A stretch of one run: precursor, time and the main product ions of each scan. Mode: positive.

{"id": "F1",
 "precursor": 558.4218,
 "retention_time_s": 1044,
 "peaks": [[117.091, 71.5], [291.213, 36.5], [309.221, 15.4], [349.250, 22.3], [367.266, 43.7], [508.250, 13.1], [541.385, 100.0], [542.395, 43.0], [543.424, 20.0], [556.333, 12.3]]}

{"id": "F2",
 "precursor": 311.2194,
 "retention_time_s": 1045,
 "peaks": [[95.076, 14.1], [123.110, 9.5], [265.215, 8.9], [268.254, 9.2], [275.203, 26.6], [276.169, 10.3], [291.193, 9.2], [293.205, 14.4], [295.222, 22.1], [311.219, 100.0]]}

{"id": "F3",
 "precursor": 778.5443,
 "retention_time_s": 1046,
 "peaks": [[321.259, 9.1], [329.233, 7.4], [339.271, 11.1], [414.302, 71.4], [415.304, 14.4], [432.308, 43.8], [433.315, 11.1], [450.320, 100.0], [451.324, 29.7], [494.284, 8.4]]}

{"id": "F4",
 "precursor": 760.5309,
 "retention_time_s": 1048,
 "peaks": [[311.214, 13.7], [351.213, 5.7], [397.262, 5.4], [414.302, 7.5], [432.299, 5.0], [450.317, 6.9], [470.287, 5.6], [472.301, 100.0], [473.305, 28.2], [474.333, 5.3]]}

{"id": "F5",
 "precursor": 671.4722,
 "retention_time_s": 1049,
 "peaks": [[96.076, 9.7], [311.223, 17.6], [385.166, 9.1], [487.381, 25.5], [488.385, 13.4], [505.395, 35.5], [506.401, 16.5], [668.376, 12.1], [669.375, 9.4], [671.480, 100.0]]}

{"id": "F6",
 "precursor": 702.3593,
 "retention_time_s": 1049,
 "peaks": [[311.218, 84.9], [349.189, 6.1], [373.260, 6.3], [377.231, 8.3], [412.239, 7.4], [413.219, 9.3], [445.992, 6.5], [479.294, 8.3], [700.430, 7.2], [702.361, 100.0]]}

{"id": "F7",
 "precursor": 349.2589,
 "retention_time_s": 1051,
 "peaks": [[97.086, 41.5], [110.060, 38.8], [150.046, 38.1], [276.207, 49.0], [279.225, 100.0], [280.237, 57.8], [295.223, 50.3], [297.229, 52.4], [347.179, 39.5], [347.356, 46.9]]}

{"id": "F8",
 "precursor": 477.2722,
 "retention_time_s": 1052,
 "peaks": [[140.064, 22.5], [279.166, 55.1], [280.177, 21.2], [303.184, 25.1], [441.257, 21.8], [442.240, 33.6], [443.263, 22.9], [459.276, 51.0], [475.297, 31.6], [477.278, 100.0]]}

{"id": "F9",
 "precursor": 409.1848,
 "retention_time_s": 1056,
 "peaks": [[105.069, 4.7], [109.098, 3.3], [119.083, 5.1], [266.130, 100.0], [267.131, 13.0], [294.127, 28.9], [324.141, 5.0], [337.241, 4.1], [355.263, 43.2], [356.268, 8.5]]}

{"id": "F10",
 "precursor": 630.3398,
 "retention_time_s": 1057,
 "peaks": [[152.057, 6.8], [281.190, 5.1], [479.286, 21.4], [480.287, 7.6], [481.306, 2.3], [499.300, 2.3], [517.315, 2.5], [518.323, 3.0], [628.367, 3.1], [630.338, 100.0]]}

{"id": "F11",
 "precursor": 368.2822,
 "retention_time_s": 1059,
 "peaks": [[93.056, 5.1], [94.026, 6.6], [97.058, 5.0], [255.140, 5.3], [289.104, 5.5], [292.232, 11.1], [294.226, 9.8], [333.241, 8.5], [349.243, 5.3], [368.278, 100.0]]}

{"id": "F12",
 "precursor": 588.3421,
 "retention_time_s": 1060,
 "peaks": [[109.094, 3.4], [110.059, 17.2], [122.059, 1.6], [263.175, 2.6], [281.187, 2.6], [461.280, 5.2], [479.291, 35.7], [480.292, 9.1], [481.297, 1.9], [588.342, 100.0]]}

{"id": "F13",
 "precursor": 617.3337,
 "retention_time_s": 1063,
 "peaks": [[109.099, 4.2], [122.056, 2.1], [139.054, 2.3], [281.185, 3.0], [443.263, 2.0], [461.279, 3.7], [479.289, 23.7], [480.295, 7.5], [615.350, 3.3], [617.331, 100.0]]}

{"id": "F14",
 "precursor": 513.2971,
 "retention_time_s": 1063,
 "peaks": [[279.171, 19.5], [294.248, 22.9], [459.270, 21.1], [475.257, 11.8], [477.276, 90.3], [478.272, 28.8], [493.269, 15.8], [495.277, 100.0], [496.285, 35.5], [511.284, 13.4]]}

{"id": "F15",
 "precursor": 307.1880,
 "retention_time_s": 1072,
 "peaks": [[91.048, 7.5], [111.113, 4.0], [112.039, 4.1], [120.094, 4.3], [149.128, 5.5], [247.153, 4.0], [280.271, 11.2], [290.245, 5.6], [305.179, 6.2], [307.185, 100.0]]}

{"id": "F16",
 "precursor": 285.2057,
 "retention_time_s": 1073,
 "peaks": [[92.052, 40.8], [93.074, 42.7], [94.044, 33.8], [99.076, 81.5], [105.069, 100.0], [106.068, 33.8], [107.053, 81.5], [115.049, 63.0], [119.082, 45.2], [267.189, 38.2]]}

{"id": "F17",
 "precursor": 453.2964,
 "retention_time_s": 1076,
 "peaks": [[119.082, 2.4], [126.030, 3.3], [294.248, 2.8], [298.143, 8.3], [338.175, 3.4], [420.279, 2.8], [435.340, 4.1], [438.246, 2.2], [451.227, 2.3], [453.295, 100.0]]}

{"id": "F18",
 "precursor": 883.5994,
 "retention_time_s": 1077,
 "peaks": [[308.238, 7.8], [322.269, 5.0], [441.316, 4.9], [453.295, 42.8], [454.298, 100.0], [455.296, 44.3], [456.289, 8.3], [457.217, 6.8], [460.254, 7.5], [505.275, 5.1]]}

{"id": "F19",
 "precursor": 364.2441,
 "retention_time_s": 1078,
 "peaks": [[108.041, 8.5], [287.038, 9.6], [292.274, 19.0], [296.108, 7.7], [300.172, 9.2], [308.128, 10.2], [345.232, 11.1], [346.180, 100.0], [347.239, 13.0], [348.167, 18.5]]}

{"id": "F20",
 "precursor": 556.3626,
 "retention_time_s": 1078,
 "peaks": [[105.066, 14.9], [120.076, 18.3], [423.324, 19.6], [502.332, 100.0], [503.330, 30.4], [504.328, 16.3], [520.343, 21.4], [521.418, 19.1], [539.389, 29.6], [540.401, 20.5]]}

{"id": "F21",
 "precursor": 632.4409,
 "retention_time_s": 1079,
 "peaks": [[307.178, 9.8], [322.278, 8.2], [351.207, 11.2], [443.244, 7.7], [478.299, 12.2], [479.292, 23.7], [480.298, 8.9], [615.422, 8.9], [630.339, 21.0], [632.437, 100.0]]}

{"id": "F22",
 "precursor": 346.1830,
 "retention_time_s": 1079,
 "peaks": [[107.075, 13.0], [113.094, 18.8], [271.194, 12.6], [272.133, 15.4], [275.197, 64.3], [287.039, 13.2], [293.205, 100.0], [294.316, 13.2], [344.102, 15.4], [346.180, 50.5]]}

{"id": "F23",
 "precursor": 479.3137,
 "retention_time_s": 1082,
 "peaks": [[107.084, 12.1], [122.094, 10.9], [304.303, 9.2], [345.222, 13.7], [346.311, 9.0], [390.311, 10.4], [391.332, 13.5], [428.279, 20.9], [435.330, 43.9], [479.316, 100.0]]}

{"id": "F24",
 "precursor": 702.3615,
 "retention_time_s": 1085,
 "peaks": [[277.206, 3.9], [305.187, 4.1], [335.220, 5.4], [351.218, 6.3], [393.227, 4.6], [479.290, 15.2], [480.301, 6.0], [699.338, 4.7], [700.422, 6.4], [702.360, 100.0]]}

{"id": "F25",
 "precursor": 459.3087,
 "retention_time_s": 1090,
 "peaks": [[107.091, 6.5], [110.037, 6.9], [117.069, 5.9], [152.057, 8.9], [281.240, 4.8], [308.257, 48.3], [309.264, 7.1], [414.232, 5.1], [457.305, 8.5], [459.305, 100.0]]}

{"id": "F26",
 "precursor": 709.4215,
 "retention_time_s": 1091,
 "peaks": [[109.073, 9.2], [270.035, 3.3], [295.213, 4.8], [335.212, 4.7], [383.289, 5.9], [384.284, 3.6], [459.311, 3.9], [691.332, 3.4], [707.400, 7.5], [709.416, 100.0]]}

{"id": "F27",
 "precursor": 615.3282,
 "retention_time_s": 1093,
 "peaks": [[137.045, 2.5], [263.176, 2.9], [281.185, 5.8], [444.272, 3.4], [461.283, 7.6], [462.279, 5.0], [479.289, 100.0], [480.291, 31.7], [481.297, 6.3], [615.329, 44.4]]}

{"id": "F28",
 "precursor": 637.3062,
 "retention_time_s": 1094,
 "peaks": [[109.091, 10.9], [335.216, 16.1], [351.208, 8.6], [380.323, 8.7], [479.291, 8.7], [483.269, 10.1], [501.269, 18.8], [634.344, 11.8], [635.401, 8.6], [637.311, 100.0]]}

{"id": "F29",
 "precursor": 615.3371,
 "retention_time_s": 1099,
 "peaks": [[107.065, 8.6], [109.099, 6.3], [137.104, 6.6], [461.279, 13.0], [479.288, 100.0], [480.295, 38.1], [563.382, 74.4], [564.385, 23.0], [581.391, 13.9], [613.336, 71.2]]}

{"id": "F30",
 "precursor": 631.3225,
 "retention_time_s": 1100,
 "peaks": [[109.095, 4.1], [281.190, 8.9], [355.256, 2.9], [443.255, 4.4], [461.280, 14.6], [462.284, 6.3], [479.289, 100.0], [480.292, 28.5], [613.302, 4.0], [631.320, 80.4]]}

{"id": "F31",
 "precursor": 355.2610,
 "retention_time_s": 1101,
 "peaks": [[105.067, 77.9], [107.082, 70.3], [265.074, 77.1], [277.218, 100.0], [292.222, 69.5], [301.219, 71.2], [303.222, 83.9], [338.067, 72.1], [339.086, 92.4], [339.222, 71.2]]}

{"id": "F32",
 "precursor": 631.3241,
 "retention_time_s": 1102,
 "peaks": [[263.180, 5.3], [281.188, 7.3], [443.271, 4.8], [444.257, 4.6], [461.282, 17.8], [462.285, 5.0], [479.288, 100.0], [480.290, 35.7], [481.293, 6.9], [631.322, 91.4]]}

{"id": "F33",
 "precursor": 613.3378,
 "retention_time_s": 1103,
 "peaks": [[135.057, 6.6], [136.062, 3.4], [137.106, 4.9], [263.183, 4.3], [461.276, 4.9], [479.286, 49.9], [480.292, 12.4], [563.383, 14.0], [611.365, 3.9], [613.337, 100.0]]}

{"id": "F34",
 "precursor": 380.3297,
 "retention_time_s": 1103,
 "peaks": [[98.092, 13.7], [107.084, 1.0], [109.098, 0.8], [308.251, 1.7], [334.240, 2.1], [362.243, 0.7], [364.296, 1.4], [378.316, 1.2], [380.330, 100.0]]}

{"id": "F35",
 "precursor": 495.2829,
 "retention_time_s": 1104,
 "peaks": [[281.186, 25.8], [294.239, 28.1], [323.204, 15.6], [432.248, 20.8], [442.238, 36.7], [443.232, 21.0], [460.252, 100.0], [461.256, 21.2], [477.274, 74.6], [478.274, 25.3]]}

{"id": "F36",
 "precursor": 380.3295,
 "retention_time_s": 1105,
 "peaks": [[94.060, 0.7], [98.093, 10.0], [308.260, 7.5], [309.258, 1.5], [334.238, 7.0], [335.244, 1.7], [362.235, 1.9], [364.305, 1.4], [378.310, 2.0], [380.331, 100.0]]}

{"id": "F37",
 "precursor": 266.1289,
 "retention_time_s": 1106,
 "peaks": [[95.089, 44.0], [103.069, 53.0], [105.068, 88.0], [108.977, 35.0], [124.954, 100.0], [140.001, 16.0], [142.940, 36.0], [185.071, 41.0], [249.976, 23.0], [264.092, 46.0]]}

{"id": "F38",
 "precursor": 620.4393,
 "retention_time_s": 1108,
 "peaks": [[130.067, 2.8], [307.195, 1.5], [312.130, 4.5], [357.269, 1.7], [479.285, 1.9], [491.278, 1.7], [602.415, 5.2], [617.323, 2.9], [618.355, 10.5], [620.441, 100.0]]}

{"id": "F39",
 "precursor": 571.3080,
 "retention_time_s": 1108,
 "peaks": [[323.204, 100.0], [341.212, 48.8], [383.231, 31.8], [464.279, 31.8], [475.259, 31.4], [479.285, 64.6], [492.280, 70.7], [493.278, 85.7], [535.300, 43.3], [553.312, 48.8]]}

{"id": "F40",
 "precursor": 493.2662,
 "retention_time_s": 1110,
 "peaks": [[279.173, 23.2], [345.234, 18.7], [422.345, 24.1], [455.358, 33.7], [456.353, 26.6], [459.225, 18.4], [475.256, 32.6], [475.393, 17.1], [491.323, 22.5], [493.264, 100.0]]}

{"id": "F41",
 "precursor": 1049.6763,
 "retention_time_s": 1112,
 "peaks": [[339.268, 11.4], [357.277, 100.0], [358.282, 27.1], [375.287, 23.8], [376.293, 6.4], [393.296, 8.2], [525.340, 29.7], [526.340, 9.9], [785.589, 32.1], [786.594, 17.4]]}

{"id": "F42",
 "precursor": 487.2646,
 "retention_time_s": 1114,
 "peaks": [[108.072, 8.2], [317.201, 6.4], [322.276, 7.9], [351.185, 8.5], [370.194, 6.3], [425.270, 6.9], [426.291, 9.4], [469.342, 13.7], [470.360, 6.4], [487.268, 100.0]]}

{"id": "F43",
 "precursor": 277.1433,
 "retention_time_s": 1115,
 "peaks": [[91.049, 35.2], [103.046, 49.3], [105.067, 45.8], [109.060, 28.9], [115.047, 28.2], [116.061, 30.3], [119.113, 33.8], [149.028, 100.0], [205.079, 30.3], [262.062, 28.9]]}

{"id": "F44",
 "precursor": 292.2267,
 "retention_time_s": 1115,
 "peaks": [[91.049, 36.5], [107.081, 36.5], [111.040, 100.0], [117.074, 33.3], [121.032, 49.0], [131.074, 45.9], [139.034, 53.5], [258.125, 31.4], [261.086, 33.3], [274.131, 50.3]]}

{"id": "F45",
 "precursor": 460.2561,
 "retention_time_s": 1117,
 "peaks": [[94.058, 9.7], [122.058, 30.2], [262.212, 15.0], [280.229, 6.1], [308.224, 100.0], [309.228, 22.4], [414.242, 8.1], [415.275, 6.3], [423.303, 6.2], [441.307, 7.1]]}

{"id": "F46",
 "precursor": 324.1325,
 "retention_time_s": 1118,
 "peaks": [[107.075, 38.8], [167.063, 19.0], [268.063, 32.2], [278.113, 16.5], [286.183, 16.5], [294.237, 100.0], [295.045, 20.4], [306.237, 44.4], [322.200, 36.4], [324.133, 84.0]]}

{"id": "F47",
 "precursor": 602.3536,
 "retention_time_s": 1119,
 "peaks": [[272.289, 16.0], [311.176, 9.0], [355.264, 13.4], [373.275, 15.6], [374.275, 8.9], [432.287, 10.8], [461.275, 8.8], [479.287, 54.0], [480.289, 18.8], [602.359, 100.0]]}

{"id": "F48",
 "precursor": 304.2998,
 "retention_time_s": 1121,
 "peaks": [[91.050, 13.4], [92.051, 1.6], [304.298, 100.0]]}

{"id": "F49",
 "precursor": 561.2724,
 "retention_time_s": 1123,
 "peaks": [[277.156, 21.4], [449.243, 55.2], [457.246, 42.4], [475.263, 84.2], [476.259, 21.2], [493.265, 36.4], [507.284, 18.9], [529.235, 20.1], [543.257, 30.9], [561.270, 100.0]]}

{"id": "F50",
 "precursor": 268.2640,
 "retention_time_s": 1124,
 "peaks": [[105.069, 34.1], [107.090, 100.0], [109.105, 38.3], [140.043, 80.8], [154.071, 53.2]]}

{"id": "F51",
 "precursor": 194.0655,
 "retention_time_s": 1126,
 "peaks": [[91.050, 24.7], [100.068, 18.7], [109.011, 76.9], [118.058, 30.4], [119.083, 18.7], [122.022, 17.4], [136.018, 38.5], [150.035, 100.0], [164.012, 19.4], [179.041, 19.1]]}

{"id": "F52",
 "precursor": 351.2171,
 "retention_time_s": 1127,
 "peaks": [[105.066, 14.7], [107.078, 4.9], [266.238, 4.9], [270.137, 5.0], [280.223, 5.9], [292.227, 29.0], [293.235, 7.1], [299.248, 8.4], [349.214, 9.5], [351.214, 100.0]]}

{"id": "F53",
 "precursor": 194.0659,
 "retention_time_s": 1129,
 "peaks": [[91.049, 37.0], [109.013, 45.1], [117.052, 21.4], [118.061, 17.1], [123.025, 40.6], [124.027, 9.1], [136.023, 11.8], [150.035, 100.0], [179.040, 13.7], [180.045, 8.0]]}

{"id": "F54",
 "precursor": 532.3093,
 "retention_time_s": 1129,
 "peaks": [[99.024, 2.8], [109.098, 1.7], [126.035, 14.5], [308.259, 1.8], [465.284, 2.1], [496.285, 2.0], [514.300, 14.4], [515.298, 6.1], [516.283, 1.7], [532.310, 100.0]]}

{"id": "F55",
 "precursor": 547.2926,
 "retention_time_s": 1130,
 "peaks": [[295.206, 23.7], [305.189, 18.8], [323.200, 43.0], [341.208, 45.7], [465.273, 100.0], [466.282, 34.3], [475.257, 26.8], [493.268, 83.3], [494.268, 23.0], [511.278, 26.5]]}

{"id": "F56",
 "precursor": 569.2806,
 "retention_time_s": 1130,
 "peaks": [[105.067, 8.4], [294.239, 8.8], [333.192, 9.6], [385.180, 10.3], [445.210, 20.6], [449.243, 37.5], [551.275, 18.3], [552.391, 15.0], [566.435, 11.3], [569.288, 100.0]]}

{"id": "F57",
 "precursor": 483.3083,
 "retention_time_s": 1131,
 "peaks": [[108.084, 10.6], [294.240, 100.0], [295.242, 18.2], [339.259, 7.3], [365.302, 8.0], [373.279, 6.9], [428.315, 11.4], [429.319, 9.4], [481.297, 11.3], [483.314, 11.8]]}

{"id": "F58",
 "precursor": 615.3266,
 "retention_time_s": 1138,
 "peaks": [[109.100, 5.1], [117.089, 5.0], [263.175, 4.6], [281.186, 6.3], [461.281, 9.5], [479.288, 75.3], [480.294, 25.6], [481.293, 4.0], [599.428, 4.2], [615.328, 100.0]]}

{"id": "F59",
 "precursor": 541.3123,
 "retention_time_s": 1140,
 "peaks": [[111.042, 18.3], [330.125, 17.0], [355.262, 24.6], [507.267, 28.1], [509.259, 19.0], [523.280, 20.9], [525.276, 25.0], [539.207, 50.8], [539.346, 37.5], [541.318, 100.0]]}

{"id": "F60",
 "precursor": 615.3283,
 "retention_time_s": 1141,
 "peaks": [[109.100, 5.5], [137.047, 5.1], [281.189, 6.3], [443.271, 3.4], [461.280, 10.1], [462.276, 4.1], [479.290, 74.8], [480.292, 24.4], [481.296, 3.7], [615.328, 100.0]]}

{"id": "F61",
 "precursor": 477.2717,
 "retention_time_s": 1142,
 "peaks": [[105.073, 30.1], [279.175, 67.6], [280.189, 25.2], [321.174, 20.1], [373.272, 21.2], [414.232, 20.3], [440.347, 41.8], [442.247, 22.1], [459.271, 50.6], [477.272, 100.0]]}

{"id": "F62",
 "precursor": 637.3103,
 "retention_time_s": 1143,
 "peaks": [[107.092, 6.1], [325.235, 15.0], [335.205, 7.6], [484.254, 6.4], [501.269, 51.8], [587.351, 5.8], [621.306, 5.8], [634.376, 7.5], [635.350, 8.3], [637.314, 100.0]]}

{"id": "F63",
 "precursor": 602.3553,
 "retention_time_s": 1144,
 "peaks": [[109.099, 6.7], [124.076, 12.9], [294.233, 1.9], [322.274, 2.2], [461.282, 4.2], [479.288, 14.7], [480.291, 5.6], [481.274, 2.0], [600.408, 2.0], [602.353, 100.0]]}

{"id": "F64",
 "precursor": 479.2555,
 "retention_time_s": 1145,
 "peaks": [[279.175, 23.8], [294.241, 12.5], [303.187, 12.2], [364.284, 17.2], [427.317, 21.1], [442.245, 17.3], [443.214, 11.9], [459.271, 16.5], [477.274, 84.5], [479.260, 100.0]]}

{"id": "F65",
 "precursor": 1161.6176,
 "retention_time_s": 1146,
 "peaks": [[322.269, 4.2], [479.285, 29.8], [480.302, 12.0], [501.274, 7.5], [551.278, 8.5], [615.324, 100.0], [616.330, 48.0], [617.339, 10.5], [618.329, 6.5], [637.317, 5.4]]}

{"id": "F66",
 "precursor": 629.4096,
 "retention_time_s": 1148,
 "peaks": [[107.081, 3.9], [263.163, 3.5], [281.192, 5.1], [325.242, 4.7], [443.275, 4.0], [479.284, 9.4], [495.262, 3.2], [611.414, 4.4], [627.344, 11.0], [629.405, 100.0]]}

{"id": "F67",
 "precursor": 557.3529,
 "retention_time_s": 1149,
 "peaks": [[105.068, 100.0], [121.093, 25.1], [269.154, 41.8], [308.277, 34.9], [322.283, 31.8], [420.127, 23.0], [426.280, 21.7], [511.365, 21.4], [542.263, 21.1], [555.308, 34.6]]}

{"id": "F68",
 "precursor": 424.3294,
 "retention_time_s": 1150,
 "peaks": [[115.071, 20.1], [280.147, 16.7], [308.138, 21.5], [308.254, 19.2], [335.272, 51.4], [353.282, 85.7], [354.288, 23.1], [355.261, 36.8], [371.292, 100.0], [407.311, 16.2]]}

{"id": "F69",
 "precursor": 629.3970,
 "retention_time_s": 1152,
 "peaks": [[122.066, 11.5], [139.086, 8.1], [150.073, 10.2], [281.198, 8.7], [295.203, 12.3], [461.271, 30.3], [479.286, 100.0], [480.289, 28.5], [595.290, 8.6], [627.383, 28.6]]}

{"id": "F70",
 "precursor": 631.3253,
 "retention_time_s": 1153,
 "peaks": [[109.104, 4.7], [281.189, 6.0], [443.275, 3.1], [461.282, 7.7], [462.276, 3.4], [479.286, 41.3], [480.291, 19.8], [628.358, 19.0], [629.373, 21.3], [631.323, 100.0]]}

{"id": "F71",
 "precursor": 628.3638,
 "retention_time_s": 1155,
 "peaks": [[109.100, 7.9], [150.070, 4.4], [263.179, 5.4], [279.176, 5.4], [281.197, 6.2], [443.265, 8.4], [461.274, 20.5], [479.287, 100.0], [480.291, 8.9], [628.361, 88.9]]}

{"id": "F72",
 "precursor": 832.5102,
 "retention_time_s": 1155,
 "peaks": [[105.065, 73.5], [268.187, 27.9], [294.230, 31.9], [322.262, 39.2], [449.272, 31.9], [523.278, 100.0], [533.260, 45.6], [586.283, 28.9], [817.342, 28.9], [832.512, 76.0]]}

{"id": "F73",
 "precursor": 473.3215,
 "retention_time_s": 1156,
 "peaks": [[96.075, 4.3], [108.075, 7.6], [128.062, 3.3], [152.063, 6.0], [276.234, 6.9], [322.265, 64.7], [323.271, 15.0], [440.359, 9.8], [455.319, 4.4], [473.322, 100.0]]}

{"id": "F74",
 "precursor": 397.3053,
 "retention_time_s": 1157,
 "peaks": [[98.092, 4.6], [108.076, 5.6], [126.090, 2.8], [136.076, 3.4], [290.239, 2.5], [306.246, 2.5], [308.258, 100.0], [309.264, 15.0], [343.259, 2.3], [378.236, 2.4]]}

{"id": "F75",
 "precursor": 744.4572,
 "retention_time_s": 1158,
 "peaks": [[105.070, 100.0], [109.095, 21.9], [266.136, 32.1], [294.253, 40.4], [296.254, 31.6], [322.279, 31.0], [355.188, 27.8], [727.417, 96.3], [728.421, 30.6], [729.452, 26.2]]}

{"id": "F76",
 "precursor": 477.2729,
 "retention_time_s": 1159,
 "peaks": [[109.104, 31.4], [279.174, 100.0], [280.178, 22.9], [321.187, 27.0], [409.251, 38.8], [440.350, 43.7], [441.255, 24.1], [442.241, 30.8], [459.259, 53.7], [477.275, 90.3]]}

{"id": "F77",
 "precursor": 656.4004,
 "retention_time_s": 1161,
 "peaks": [[105.066, 100.0], [109.104, 34.1], [263.183, 33.6], [401.256, 39.7], [479.291, 40.1], [636.325, 36.2], [639.369, 91.8], [641.383, 47.4], [653.344, 40.5], [654.385, 66.0]]}

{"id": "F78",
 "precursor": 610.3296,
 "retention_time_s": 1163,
 "peaks": [[312.143, 21.9], [313.146, 4.2], [411.215, 8.6], [479.282, 1.8], [480.283, 2.0], [495.260, 1.5], [511.273, 3.8], [513.295, 1.5], [591.327, 1.7], [610.330, 100.0]]}

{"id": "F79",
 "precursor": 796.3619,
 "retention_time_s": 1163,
 "peaks": [[266.107, 46.3], [320.083, 7.6], [322.260, 6.9], [365.263, 7.6], [416.230, 10.1], [479.287, 7.6], [501.269, 9.1], [551.274, 21.6], [619.329, 8.7], [796.361, 100.0]]}

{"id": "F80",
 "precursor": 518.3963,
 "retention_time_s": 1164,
 "peaks": [[98.093, 10.3], [288.091, 4.0], [380.329, 17.3], [381.336, 3.9], [382.345, 49.2], [383.350, 15.1], [499.255, 9.6], [500.257, 3.3], [516.383, 35.5], [518.397, 100.0]]}

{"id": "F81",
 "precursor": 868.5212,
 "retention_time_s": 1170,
 "peaks": [[119.087, 48.9], [120.086, 19.0], [415.209, 100.0], [416.212, 92.5], [417.217, 35.8], [432.245, 39.6], [433.263, 37.3], [454.303, 21.0], [515.249, 28.5], [516.251, 19.2]]}

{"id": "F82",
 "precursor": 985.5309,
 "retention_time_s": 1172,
 "peaks": [[295.164, 2.4], [447.266, 2.2], [457.250, 3.0], [459.260, 2.1], [475.256, 6.7], [476.261, 4.7], [493.269, 100.0], [494.273, 73.5], [495.273, 18.6], [515.250, 3.6]]}

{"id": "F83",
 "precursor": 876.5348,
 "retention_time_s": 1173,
 "peaks": [[133.086, 51.8], [351.256, 42.7], [355.260, 39.6], [360.121, 43.9], [489.300, 51.2], [493.280, 100.0], [494.262, 37.8], [506.265, 40.2], [515.264, 57.3], [860.518, 43.9]]}

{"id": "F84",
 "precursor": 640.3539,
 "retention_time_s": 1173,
 "peaks": [[105.068, 1.5], [162.066, 3.4], [281.198, 3.1], [443.267, 1.5], [461.283, 2.2], [479.292, 11.2], [480.294, 4.0], [621.322, 1.6], [637.331, 1.9], [640.352, 100.0]]}

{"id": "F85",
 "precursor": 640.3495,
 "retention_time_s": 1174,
 "peaks": [[109.098, 2.9], [162.064, 1.8], [263.183, 1.7], [281.193, 1.7], [355.261, 1.8], [443.266, 2.8], [461.277, 2.2], [479.285, 13.2], [480.294, 5.4], [640.350, 100.0]]}

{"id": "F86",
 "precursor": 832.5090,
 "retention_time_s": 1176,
 "peaks": [[105.071, 41.4], [121.061, 31.8], [356.130, 16.3], [360.145, 17.5], [361.130, 16.5], [446.288, 16.0], [474.260, 27.0], [562.350, 16.7], [816.476, 34.9], [832.501, 100.0]]}

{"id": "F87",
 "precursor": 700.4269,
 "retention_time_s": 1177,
 "peaks": [[105.067, 34.4], [121.062, 15.8], [269.159, 8.1], [313.167, 10.2], [683.400, 65.3], [684.399, 17.4], [685.402, 9.8], [692.216, 5.8], [698.431, 5.6], [700.425, 100.0]]}

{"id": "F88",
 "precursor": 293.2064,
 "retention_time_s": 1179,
 "peaks": [[91.053, 14.1], [97.098, 7.7], [105.075, 8.7], [109.117, 6.1], [119.079, 8.1], [121.098, 6.8], [125.090, 6.3], [259.188, 7.4], [275.206, 100.0], [291.114, 9.5]]}

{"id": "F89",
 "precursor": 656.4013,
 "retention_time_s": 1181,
 "peaks": [[105.069, 47.2], [121.067, 13.0], [122.065, 10.2], [269.153, 19.3], [313.180, 13.5], [535.310, 13.8], [639.372, 73.1], [640.376, 21.8], [654.372, 73.8], [656.402, 100.0]]}

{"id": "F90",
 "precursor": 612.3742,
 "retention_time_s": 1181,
 "peaks": [[105.069, 50.4], [121.067, 38.8], [269.151, 23.1], [479.290, 40.9], [491.277, 28.7], [559.331, 16.9], [595.346, 100.0], [596.333, 52.1], [610.333, 15.8], [612.372, 72.8]]}

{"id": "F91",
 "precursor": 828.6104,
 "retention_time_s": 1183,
 "peaks": [[419.295, 32.6], [420.287, 15.7], [499.264, 16.8], [517.264, 33.3], [518.269, 21.4], [748.597, 22.1], [749.608, 18.6], [793.584, 37.3], [811.635, 24.8], [828.611, 100.0]]}

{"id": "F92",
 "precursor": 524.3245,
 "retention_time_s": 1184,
 "peaks": [[103.049, 46.7], [105.067, 100.0], [121.062, 61.7], [313.176, 37.3], [334.242, 38.0], [403.234, 99.3], [460.228, 41.1], [469.321, 38.3], [507.304, 91.7], [522.291, 65.9]]}

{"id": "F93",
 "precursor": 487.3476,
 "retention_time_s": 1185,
 "peaks": [[95.091, 10.6], [110.062, 8.7], [117.088, 8.6], [122.065, 9.0], [322.272, 100.0], [323.281, 27.8], [336.255, 17.7], [467.292, 16.3], [485.283, 14.0], [485.393, 17.2]]}

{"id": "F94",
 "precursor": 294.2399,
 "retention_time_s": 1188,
 "peaks": [[99.862, 61.2], [107.090, 67.1], [115.054, 54.1], [117.981, 45.9], [134.137, 45.9], [137.136, 50.6], [265.215, 49.4], [275.204, 91.7], [279.224, 53.0], [294.240, 100.0]]}

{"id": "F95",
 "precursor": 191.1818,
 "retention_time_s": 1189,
 "peaks": [[91.046, 33.9], [93.059, 27.9], [103.046, 89.1], [105.066, 100.0], [107.090, 25.5], [109.098, 28.5], [115.050, 22.4], [119.080, 22.4], [121.100, 22.4], [123.090, 22.4]]}

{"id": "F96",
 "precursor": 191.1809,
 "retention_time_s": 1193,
 "peaks": [[91.051, 22.3], [93.062, 17.4], [103.053, 21.0], [105.067, 100.0], [107.085, 53.8], [108.096, 14.8], [115.049, 17.7], [119.092, 17.4], [121.093, 27.2], [135.114, 23.9]]}

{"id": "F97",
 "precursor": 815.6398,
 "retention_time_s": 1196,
 "peaks": [[326.154, 11.6], [351.297, 12.7], [355.259, 26.0], [369.319, 54.2], [370.316, 40.4], [387.326, 100.0], [388.327, 45.2], [424.261, 28.0], [425.244, 16.1], [426.316, 26.7]]}

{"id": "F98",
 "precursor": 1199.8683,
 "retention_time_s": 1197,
 "peaks": [[357.273, 2.7], [415.281, 100.0], [416.283, 29.1], [433.286, 8.4], [434.287, 2.6], [456.310, 8.7], [807.571, 53.4], [808.579, 24.9], [809.578, 7.6], [810.574, 2.6]]}

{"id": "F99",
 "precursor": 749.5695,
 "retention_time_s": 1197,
 "peaks": [[266.239, 3.4], [280.144, 42.4], [281.145, 3.8], [308.249, 3.9], [326.148, 100.0], [327.153, 27.6], [328.164, 3.4], [355.217, 4.6], [357.271, 15.2], [358.270, 8.0]]}

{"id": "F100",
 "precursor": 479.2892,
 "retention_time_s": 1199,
 "peaks": [[105.061, 11.7], [279.176, 26.8], [281.187, 29.4], [426.253, 13.6], [443.261, 22.4], [444.270, 12.8], [461.278, 39.0], [462.280, 12.5], [477.271, 66.7], [479.284, 100.0]]}

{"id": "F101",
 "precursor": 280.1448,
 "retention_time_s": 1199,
 "peaks": [[91.040, 68.5], [94.069, 100.0], [95.000, 42.6], [125.982, 31.5], [132.075, 66.7], [141.055, 83.3], [261.209, 55.6], [265.273, 20.4], [278.103, 98.2], [278.237, 77.8]]}

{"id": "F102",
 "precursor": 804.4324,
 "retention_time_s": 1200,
 "peaks": [[280.143, 38.4], [281.146, 17.4], [312.251, 18.1], [326.149, 100.0], [327.161, 28.0], [415.278, 40.4], [479.287, 82.3], [480.295, 48.2], [481.315, 11.9], [495.293, 9.1]]}

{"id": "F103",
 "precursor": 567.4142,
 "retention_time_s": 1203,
 "peaks": [[94.061, 31.8], [107.073, 32.6], [109.105, 53.6], [312.241, 33.9], [313.267, 37.3], [350.175, 30.0], [534.457, 37.3], [539.420, 100.0], [549.415, 30.9], [565.312, 63.9]]}

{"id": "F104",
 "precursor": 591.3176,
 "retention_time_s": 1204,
 "peaks": [[109.098, 5.7], [279.186, 4.1], [281.186, 5.4], [443.262, 3.8], [461.281, 13.5], [462.276, 7.6], [479.290, 100.0], [480.292, 33.4], [481.300, 5.3], [591.316, 51.4]]}

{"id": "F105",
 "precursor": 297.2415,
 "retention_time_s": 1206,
 "peaks": [[91.045, 85.5], [100.069, 37.9], [105.062, 100.0], [110.104, 42.7], [112.013, 39.5], [121.103, 37.1], [125.052, 37.1], [131.090, 33.9], [135.104, 43.6], [136.124, 42.7]]}

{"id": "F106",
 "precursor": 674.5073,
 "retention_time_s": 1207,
 "peaks": [[312.107, 20.7], [348.253, 14.5], [349.263, 25.5], [363.224, 14.3], [365.242, 15.3], [655.307, 13.2], [656.320, 14.3], [657.471, 55.0], [658.465, 13.9], [674.498, 100.0]]}

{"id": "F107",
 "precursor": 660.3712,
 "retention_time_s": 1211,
 "peaks": [[272.152, 7.6], [343.221, 100.0], [344.223, 20.1], [371.219, 50.6], [372.223, 12.9], [471.273, 10.0], [542.343, 25.5], [543.344, 8.1], [570.335, 6.7], [660.371, 18.2]]}

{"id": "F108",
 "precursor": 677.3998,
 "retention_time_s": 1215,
 "peaks": [[343.222, 84.2], [344.227, 14.0], [371.218, 100.0], [372.220, 21.2], [461.248, 9.9], [542.342, 31.0], [543.345, 10.2], [570.339, 20.6], [660.368, 66.5], [661.371, 29.2]]}

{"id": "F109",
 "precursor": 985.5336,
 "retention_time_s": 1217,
 "peaks": [[293.163, 3.8], [295.170, 14.3], [296.176, 5.6], [458.238, 5.7], [459.249, 4.1], [475.256, 4.2], [477.284, 6.5], [493.268, 100.0], [494.272, 67.5], [495.277, 20.1]]}

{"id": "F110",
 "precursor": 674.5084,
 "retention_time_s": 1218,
 "peaks": [[343.219, 76.1], [344.229, 11.3], [371.217, 100.0], [372.215, 13.3], [461.246, 12.8], [542.344, 27.6], [570.335, 27.0], [657.479, 14.1], [660.371, 69.6], [674.504, 27.1]]}

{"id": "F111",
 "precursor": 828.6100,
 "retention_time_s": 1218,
 "peaks": [[337.242, 30.3], [410.276, 25.7], [437.289, 36.7], [438.278, 24.8], [440.330, 42.2], [515.249, 40.1], [749.600, 25.2], [810.599, 22.7], [811.600, 35.5], [828.602, 100.0]]}

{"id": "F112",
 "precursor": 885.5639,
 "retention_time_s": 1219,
 "peaks": [[295.167, 6.5], [459.254, 8.3], [477.270, 26.6], [478.271, 12.1], [479.282, 6.9], [493.266, 61.8], [494.268, 100.0], [495.279, 63.1], [496.289, 18.2], [497.299, 7.6]]}

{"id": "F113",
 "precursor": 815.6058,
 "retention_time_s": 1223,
 "peaks": [[337.250, 10.2], [369.276, 86.1], [370.281, 57.0], [371.288, 12.2], [387.287, 100.0], [388.290, 67.8], [389.291, 9.5], [405.300, 28.6], [406.296, 17.0], [424.298, 10.7]]}

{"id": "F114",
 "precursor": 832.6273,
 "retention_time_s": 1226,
 "peaks": [[369.278, 83.5], [370.282, 75.7], [387.287, 52.1], [388.296, 34.1], [405.299, 19.2], [406.300, 15.2], [423.308, 21.6], [440.335, 100.0], [441.340, 67.6], [442.338, 15.9]]}

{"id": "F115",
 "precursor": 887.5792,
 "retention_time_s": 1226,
 "peaks": [[277.158, 8.8], [279.174, 21.6], [280.179, 10.8], [477.273, 77.0], [478.277, 100.0], [479.275, 56.0], [495.280, 22.7], [496.286, 49.9], [497.289, 28.7], [498.328, 10.2]]}

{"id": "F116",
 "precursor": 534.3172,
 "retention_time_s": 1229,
 "peaks": [[105.067, 3.4], [126.036, 31.0], [480.293, 30.2], [481.298, 9.1], [482.293, 3.6], [498.302, 36.6], [499.305, 10.7], [516.312, 30.5], [517.315, 11.4], [534.324, 100.0]]}

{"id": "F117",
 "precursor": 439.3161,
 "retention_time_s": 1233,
 "peaks": [[105.067, 8.7], [108.079, 10.0], [136.077, 14.9], [276.241, 6.9], [294.243, 100.0], [295.243, 20.3], [322.274, 9.3], [336.246, 5.4], [369.286, 5.2], [392.285, 5.0]]}

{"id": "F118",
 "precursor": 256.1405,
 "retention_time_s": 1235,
 "peaks": [[97.006, 11.6], [99.024, 26.4], [105.070, 3.8], [109.093, 2.1], [113.028, 4.4], [114.016, 2.1], [115.056, 3.8], [126.036, 100.0], [127.036, 9.4], [128.035, 4.7]]}

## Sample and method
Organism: Bacillus subtilis
Instrument: micrOTOF-Q II
Preparation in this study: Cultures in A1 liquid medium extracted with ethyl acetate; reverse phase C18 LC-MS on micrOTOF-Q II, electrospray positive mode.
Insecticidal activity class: C
Material: bacterial culture extract
Medium: A1 liquid medium
Extract: ethyl acetate
Method: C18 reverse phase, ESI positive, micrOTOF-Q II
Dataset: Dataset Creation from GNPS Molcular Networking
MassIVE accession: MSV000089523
